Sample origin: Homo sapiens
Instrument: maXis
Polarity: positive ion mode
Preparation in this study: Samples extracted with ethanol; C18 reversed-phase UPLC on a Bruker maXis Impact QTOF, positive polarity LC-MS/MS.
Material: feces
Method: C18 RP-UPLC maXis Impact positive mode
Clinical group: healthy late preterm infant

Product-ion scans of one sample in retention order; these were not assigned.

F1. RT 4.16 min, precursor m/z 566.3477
73.033 = 96
80.058 = 160
87.049 = 106
89.064 = 548
99.049 = 147
102.072 = 269
124.086 = 248
133.092 = 778
134.094 = 44
145.055 = 1000
146.058 = 59
146.100 = 117
155.106 = 96
177.120 = 316
221.148 = 59
337.119 = 106
525.311 = 41

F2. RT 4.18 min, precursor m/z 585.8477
73.031 = 46
80.058 = 61
87.048 = 85
89.063 = 603
99.047 = 113
101.026 = 58
102.072 = 156
113.064 = 42
124.085 = 182
131.075 = 50
133.090 = 840
134.094 = 48
144.082 = 105
145.054 = 1000
146.058 = 61
146.099 = 78
155.104 = 71
166.096 = 60
175.103 = 44
177.118 = 339
221.146 = 65
233.109 = 71
343.177 = 89
393.224 = 53
437.251 = 42
481.278 = 75
525.307 = 77
569.334 = 84

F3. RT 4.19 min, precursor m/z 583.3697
73.032 = 53
80.058 = 60
87.047 = 132
89.063 = 804
99.047 = 110
101.028 = 42
102.072 = 132
111.047 = 50
113.064 = 68
124.085 = 134
131.075 = 57
133.091 = 998
134.094 = 72
137.064 = 57
144.082 = 124
145.054 = 1000
146.100 = 71
155.075 = 56
155.104 = 81
166.096 = 76
174.078 = 46
175.101 = 46
177.118 = 420
189.081 = 65
221.146 = 107
233.108 = 90
239.158 = 45
277.138 = 54
327.211 = 44
331.184 = 46
349.197 = 76
393.221 = 65
437.250 = 59
481.281 = 70
525.306 = 76
569.335 = 55

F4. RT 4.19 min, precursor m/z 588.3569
73.032 = 85
80.059 = 88
87.048 = 112
89.063 = 538
99.047 = 130
101.027 = 47
102.071 = 233
124.085 = 258
131.075 = 47
133.091 = 901
134.095 = 67
145.055 = 1000
146.058 = 65
146.100 = 113
155.105 = 100
166.097 = 49
177.119 = 326
221.148 = 53
233.110 = 52
343.177 = 403
344.181 = 58
393.223 = 41
437.248 = 51
481.278 = 70
525.307 = 63
569.333 = 52

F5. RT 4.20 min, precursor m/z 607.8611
87.047 = 45
89.063 = 288
99.048 = 73
102.072 = 48
124.085 = 65
133.091 = 525
144.082 = 176
145.055 = 1000
146.058 = 68
155.105 = 63
166.097 = 127
177.118 = 268
188.110 = 60
189.081 = 53
221.146 = 97
233.110 = 88
277.138 = 45
606.016 = 43
606.353 = 41

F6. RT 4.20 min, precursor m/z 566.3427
89.063 = 135
133.091 = 105
145.055 = 91
279.090 = 91
527.271 = 62
545.289 = 61
563.300 = 1000
564.301 = 472

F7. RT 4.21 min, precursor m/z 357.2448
84.083 = 1000
85.086 = 58
105.035 = 58
129.105 = 106
130.089 = 854
131.091 = 65
133.104 = 144
137.063 = 43
147.118 = 349
163.079 = 65
165.129 = 47
175.115 = 41
193.127 = 97
275.217 = 138
276.203 = 51
293.227 = 187
321.222 = 82
357.246 = 93

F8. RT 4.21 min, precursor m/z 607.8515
73.031 = 47
80.057 = 84
87.046 = 65
89.062 = 432
99.046 = 83
102.070 = 141
124.083 = 131
133.089 = 678
134.092 = 54
144.079 = 129
145.052 = 1000
146.055 = 65
146.097 = 76
155.102 = 95
166.093 = 81
177.115 = 303
189.080 = 49
221.142 = 82
233.106 = 82
277.132 = 51
481.271 = 40
569.325 = 42
606.002 = 46
606.343 = 46

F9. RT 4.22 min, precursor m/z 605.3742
73.031 = 45
80.058 = 54
87.046 = 97
89.062 = 544
99.046 = 117
102.070 = 108
113.062 = 52
124.083 = 109
131.073 = 40
133.089 = 826
134.091 = 47
144.080 = 105
145.052 = 1000
146.056 = 45
155.102 = 52
166.093 = 91
175.099 = 50
177.115 = 391
221.143 = 110
233.106 = 87
268.113 = 41
305.161 = 40
393.217 = 59
437.246 = 51
481.275 = 96
525.296 = 91
569.326 = 105

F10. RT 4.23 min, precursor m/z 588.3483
80.057 = 152
87.047 = 167
89.062 = 615
99.047 = 112
102.070 = 329
124.082 = 202
131.072 = 65
133.088 = 1000
134.092 = 112
137.062 = 84
145.052 = 869
146.097 = 93
155.103 = 134
175.100 = 69
177.114 = 290
221.139 = 63
239.156 = 65
305.162 = 71
337.257 = 56
338.263 = 105
339.199 = 139
343.170 = 254
344.173 = 80
353.253 = 125
354.287 = 66
355.287 = 118
365.142 = 102
373.302 = 100
379.185 = 60
393.215 = 64
437.252 = 66
466.242 = 62
481.271 = 77
485.160 = 187
525.304 = 57
569.323 = 123

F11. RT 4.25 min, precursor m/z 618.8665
73.030 = 45
80.055 = 67
87.046 = 113
89.061 = 493
99.045 = 96
102.069 = 129
124.081 = 148
131.070 = 60
133.087 = 829
134.090 = 56
144.078 = 99
145.050 = 1000
146.054 = 77
146.095 = 73
155.101 = 103
175.098 = 61
177.113 = 395
189.077 = 50
221.138 = 107
233.103 = 99
277.128 = 53
337.107 = 52
393.211 = 53
393.974 = 54
413.979 = 49
415.976 = 63
437.235 = 51
455.991 = 63
475.996 = 89
477.992 = 148
481.263 = 111
525.291 = 92
540.009 = 405
558.021 = 154
569.316 = 72
613.346 = 79

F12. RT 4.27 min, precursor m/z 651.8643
87.045 = 42
89.060 = 224
99.044 = 48
124.080 = 63
133.085 = 403
144.076 = 101
145.049 = 727
146.053 = 41
155.100 = 40
166.090 = 77
177.111 = 230
188.103 = 56
189.075 = 52
221.137 = 83
233.101 = 66
277.129 = 43
337.103 = 1000
338.107 = 198

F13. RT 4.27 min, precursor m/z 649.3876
89.060 = 207
102.068 = 41
124.080 = 56
133.085 = 395
144.076 = 77
145.049 = 637
146.094 = 43
149.059 = 63
155.099 = 41
166.090 = 69
177.111 = 224
189.075 = 41
221.138 = 61
233.100 = 58
277.127 = 42
337.104 = 1000
338.107 = 164

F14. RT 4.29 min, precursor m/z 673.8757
87.044 = 41
89.059 = 340
99.044 = 56
102.067 = 51
124.080 = 65
133.085 = 568
144.076 = 147
145.048 = 1000
146.053 = 67
155.098 = 59
163.074 = 43
166.089 = 123
177.111 = 290
188.102 = 58
189.074 = 57
221.137 = 107
233.100 = 91
277.125 = 50
365.136 = 54

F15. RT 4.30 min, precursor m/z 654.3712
89.060 = 100
102.067 = 57
124.080 = 47
133.085 = 187
145.049 = 177
177.111 = 67
337.102 = 1000
338.105 = 231

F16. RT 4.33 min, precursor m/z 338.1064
85.029 = 459
105.033 = 158
105.070 = 141
190.953 = 178
197.013 = 146
292.225 = 150
335.180 = 429
336.183 = 715
336.252 = 384
338.103 = 1000

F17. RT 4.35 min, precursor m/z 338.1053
95.086 = 187
105.032 = 253
175.111 = 183
215.020 = 327
335.181 = 253
336.186 = 797
336.253 = 507
338.104 = 1000

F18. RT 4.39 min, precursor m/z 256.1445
77.039 = 53
79.054 = 216
81.070 = 73
84.080 = 76
85.028 = 948
86.032 = 67
91.054 = 268
93.069 = 170
95.049 = 64
95.085 = 107
102.091 = 63
103.039 = 130
105.044 = 167
105.070 = 319
106.075 = 71
107.049 = 233
107.084 = 75
117.068 = 192
119.085 = 166
120.090 = 61
121.064 = 100
129.072 = 113
131.047 = 62
131.085 = 328
133.064 = 97
133.101 = 101
135.115 = 42
144.100 = 520
145.100 = 192
147.078 = 67
147.115 = 59
159.116 = 52
162.111 = 1000
163.075 = 42
163.113 = 62
197.077 = 54

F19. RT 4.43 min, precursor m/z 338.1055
84.080 = 535
85.029 = 302
95.084 = 178
105.038 = 199
131.084 = 178
133.099 = 249
147.119 = 264
149.057 = 178
151.070 = 163
163.074 = 186
215.024 = 169
276.189 = 332
336.192 = 277
336.256 = 419
338.108 = 1000

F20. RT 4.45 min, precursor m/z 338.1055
84.081 = 1000
85.029 = 149
85.064 = 156
91.054 = 94
109.100 = 94
110.062 = 99
124.077 = 82
129.101 = 110
133.099 = 83
137.057 = 78
138.092 = 92
140.071 = 107
147.115 = 182
149.096 = 92
151.112 = 89
154.084 = 80
155.082 = 157
163.111 = 81
165.127 = 151
166.085 = 96
168.100 = 132
178.997 = 86
180.099 = 90
192.135 = 118
193.123 = 129
194.119 = 77
207.034 = 74
210.149 = 314
234.146 = 90
276.195 = 441
277.201 = 104
303.203 = 81
321.211 = 327
322.216 = 140
336.216 = 97
338.107 = 313

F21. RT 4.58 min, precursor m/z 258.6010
77.039 = 43
85.029 = 48
95.049 = 45
105.033 = 1000
106.036 = 82
163.074 = 410
164.078 = 49
179.001 = 61
197.011 = 141
215.020 = 232

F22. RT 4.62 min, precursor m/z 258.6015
95.048 = 46
105.033 = 964
106.036 = 97
130.999 = 46
160.989 = 159
163.074 = 375
164.078 = 52
179.000 = 363
191.058 = 53
197.011 = 631
209.068 = 47
215.021 = 1000
216.024 = 95
233.031 = 53

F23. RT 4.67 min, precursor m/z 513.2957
85.028 = 281
105.069 = 83
109.100 = 73
119.085 = 107
121.101 = 61
130.086 = 237
131.086 = 78
133.101 = 216
135.115 = 48
144.101 = 219
145.102 = 99
147.115 = 137
157.100 = 100
159.115 = 107
161.131 = 58
173.130 = 61
183.063 = 88
187.145 = 49
189.163 = 136
201.162 = 51
203.179 = 61
213.159 = 55
253.193 = 189
254.199 = 62
255.209 = 90
267.170 = 64
274.108 = 60
333.205 = 229
334.208 = 66
351.160 = 173
377.283 = 49
395.293 = 209
396.295 = 71
413.263 = 132
452.283 = 50
513.296 = 1000

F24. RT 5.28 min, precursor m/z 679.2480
337.102 = 583
338.106 = 126
365.134 = 1000
366.137 = 260
367.141 = 46
571.257 = 86
572.259 = 42

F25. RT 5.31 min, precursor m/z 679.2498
337.103 = 507
338.107 = 108
365.134 = 1000
366.135 = 234
571.261 = 47

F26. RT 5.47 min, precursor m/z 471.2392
105.069 = 75
109.102 = 94
119.085 = 70
120.080 = 143
135.115 = 81
145.100 = 139
147.115 = 268
148.121 = 62
149.132 = 94
157.101 = 70
159.114 = 178
161.132 = 135
163.110 = 62
171.118 = 64
173.131 = 106
185.130 = 61
187.147 = 62
195.136 = 85
197.129 = 69
199.146 = 65
201.163 = 98
207.136 = 97
213.162 = 147
225.162 = 57
247.167 = 67
259.161 = 56
261.106 = 210
299.199 = 63
319.241 = 161
337.251 = 510
338.255 = 124
343.262 = 119
355.260 = 1000
356.266 = 260
373.272 = 122
469.234 = 188

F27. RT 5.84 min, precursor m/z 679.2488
337.103 = 508
338.106 = 87
365.134 = 1000
366.138 = 221

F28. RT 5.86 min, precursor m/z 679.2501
337.103 = 511
338.106 = 102
365.134 = 1000
366.139 = 226

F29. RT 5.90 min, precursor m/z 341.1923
105.033 = 1000
106.036 = 41
163.075 = 793
164.077 = 53
215.022 = 51
341.191 = 133

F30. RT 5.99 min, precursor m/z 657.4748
149.059 = 62
334.095 = 48
337.103 = 521
338.107 = 1000
339.109 = 986
340.111 = 590
341.114 = 97
389.092 = 63
451.035 = 45
469.047 = 216
470.053 = 43
619.222 = 506
620.222 = 87
637.236 = 45
